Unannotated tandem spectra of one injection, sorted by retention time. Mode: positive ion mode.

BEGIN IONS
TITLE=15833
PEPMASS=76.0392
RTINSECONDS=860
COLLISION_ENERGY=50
51.3957 733
76.0393 999
END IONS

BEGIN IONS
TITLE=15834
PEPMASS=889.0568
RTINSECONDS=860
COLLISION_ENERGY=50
110.0715 999
120.0810 494
129.1022 442
140.1459 270
723.7714 263
END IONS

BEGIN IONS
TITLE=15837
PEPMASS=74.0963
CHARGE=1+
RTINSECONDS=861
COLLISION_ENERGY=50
46.0651 109
74.0964 999
END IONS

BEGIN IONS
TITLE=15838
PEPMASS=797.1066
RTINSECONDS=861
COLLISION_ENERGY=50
458.2293 362
467.1904 413
527.8110 406
553.3110 791
610.8855 314
637.3187 372
654.3642 999
767.4448 884
791.9291 404
END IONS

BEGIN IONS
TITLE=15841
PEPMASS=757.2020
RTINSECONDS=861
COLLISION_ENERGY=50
654.3652 999
END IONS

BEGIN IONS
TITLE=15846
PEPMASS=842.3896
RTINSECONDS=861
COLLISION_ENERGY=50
449.8665 999
458.0409 898
END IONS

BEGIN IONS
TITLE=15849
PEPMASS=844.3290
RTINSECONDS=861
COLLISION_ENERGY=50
585.8875 999
705.8352 872
819.4551 770
END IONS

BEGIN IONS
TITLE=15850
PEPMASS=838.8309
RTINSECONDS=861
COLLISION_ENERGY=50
99.8566 345
104.8990 329
110.0715 999
120.0808 496
END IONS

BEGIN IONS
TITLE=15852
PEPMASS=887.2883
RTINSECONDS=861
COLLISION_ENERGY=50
110.0719 999
120.0816 929
129.1031 732
159.0760 628
466.3769 623
END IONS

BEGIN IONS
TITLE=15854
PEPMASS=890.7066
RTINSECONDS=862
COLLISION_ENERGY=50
466.2753 299
524.2479 322
546.2586 318
553.3132 463
637.3380 436
654.3575 961
655.3581 364
656.3665 298
749.4402 387
750.4269 282
767.4421 999
768.4481 283
772.9211 307
813.4290 423
820.4803 360
839.4372 322
866.5107 470
867.4916 263
END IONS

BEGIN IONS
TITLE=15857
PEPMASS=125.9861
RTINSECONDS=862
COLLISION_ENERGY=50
54.5216 246
65.3000 277
84.9602 332
108.0447 999
END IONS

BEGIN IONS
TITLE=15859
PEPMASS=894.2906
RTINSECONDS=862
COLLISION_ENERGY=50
701.0000 808
850.9101 999
END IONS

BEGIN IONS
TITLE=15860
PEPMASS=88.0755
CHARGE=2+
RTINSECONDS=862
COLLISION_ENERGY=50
42.5855 87
43.0179 130
54.4539 86
70.0652 384
72.4550 95
76.0219 99
88.0757 999
90.6994 86
147.9128 97
END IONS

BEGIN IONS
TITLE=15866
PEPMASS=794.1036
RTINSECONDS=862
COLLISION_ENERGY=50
568.6937 999
END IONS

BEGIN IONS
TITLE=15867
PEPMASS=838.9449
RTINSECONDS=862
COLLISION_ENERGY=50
110.0713 999
120.0805 536
129.1024 433
424.9518 543
481.2632 489
822.6738 436
END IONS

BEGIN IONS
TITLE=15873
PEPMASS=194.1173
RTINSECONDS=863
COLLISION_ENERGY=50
58.0650 154
104.8662 101
107.0490 214
135.0442 999
194.1176 592
END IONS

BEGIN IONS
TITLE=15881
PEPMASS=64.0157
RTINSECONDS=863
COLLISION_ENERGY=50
44.6976 999
END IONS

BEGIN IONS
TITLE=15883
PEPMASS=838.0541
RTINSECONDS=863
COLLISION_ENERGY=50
94.3909 715
110.0717 999
228.4211 780
711.0966 803
END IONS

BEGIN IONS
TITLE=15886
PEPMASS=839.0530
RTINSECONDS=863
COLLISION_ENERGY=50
110.0716 999
120.0810 405
151.6430 278
167.3437 258
211.6521 283
703.4034 313
END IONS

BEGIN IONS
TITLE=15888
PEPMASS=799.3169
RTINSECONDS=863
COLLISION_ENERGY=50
444.9928 860
598.8691 999
655.4061 996
END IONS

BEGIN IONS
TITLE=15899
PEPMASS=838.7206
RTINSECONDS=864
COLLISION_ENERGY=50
110.0714 999
120.0813 380
158.1195 334
275.2259 306
281.3081 330
END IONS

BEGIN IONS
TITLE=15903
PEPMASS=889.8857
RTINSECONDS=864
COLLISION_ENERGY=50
475.3439 646
654.3620 999
655.3544 563
767.4226 624
END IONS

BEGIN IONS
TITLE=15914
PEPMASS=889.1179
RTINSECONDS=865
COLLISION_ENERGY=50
94.8733 163
101.0088 171
110.0711 999
120.0815 359
129.1038 332
145.9668 187
189.0795 205
508.2113 193
531.4943 177
845.9575 194
END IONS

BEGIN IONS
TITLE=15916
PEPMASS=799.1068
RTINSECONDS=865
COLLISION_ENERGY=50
553.3234 874
654.3564 995
767.4353 999
END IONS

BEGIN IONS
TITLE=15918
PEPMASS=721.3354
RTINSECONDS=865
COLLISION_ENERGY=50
471.1177 999
END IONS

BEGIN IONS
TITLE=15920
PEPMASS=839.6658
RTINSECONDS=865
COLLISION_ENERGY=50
110.0716 999
120.0814 296
129.1030 302
135.8722 244
220.2028 289
716.1284 269
749.7853 256
END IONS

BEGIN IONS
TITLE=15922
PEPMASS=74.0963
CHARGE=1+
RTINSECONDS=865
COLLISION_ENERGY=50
46.0651 104
74.0964 999
END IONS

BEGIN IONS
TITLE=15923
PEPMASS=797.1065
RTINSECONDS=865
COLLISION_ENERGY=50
467.1913 396
553.3084 314
554.2935 234
587.3270 262
654.3630 999
655.3645 392
656.3721 281
753.9083 393
763.4292 273
767.4459 732
768.4454 283
792.7845 366
END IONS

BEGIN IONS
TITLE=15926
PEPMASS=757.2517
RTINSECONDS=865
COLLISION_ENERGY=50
654.3581 999
677.3554 655
688.3808 628
700.0613 593
END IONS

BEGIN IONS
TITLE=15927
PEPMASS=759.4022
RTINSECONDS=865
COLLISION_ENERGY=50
694.1632 999
END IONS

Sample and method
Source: Homo sapiens (uninfected)
Instrument: Thermo Orbitrap Exploris 240
Dose: 41 µM
Health: uninfected
Time: 12 h
Material: red blood cells
Run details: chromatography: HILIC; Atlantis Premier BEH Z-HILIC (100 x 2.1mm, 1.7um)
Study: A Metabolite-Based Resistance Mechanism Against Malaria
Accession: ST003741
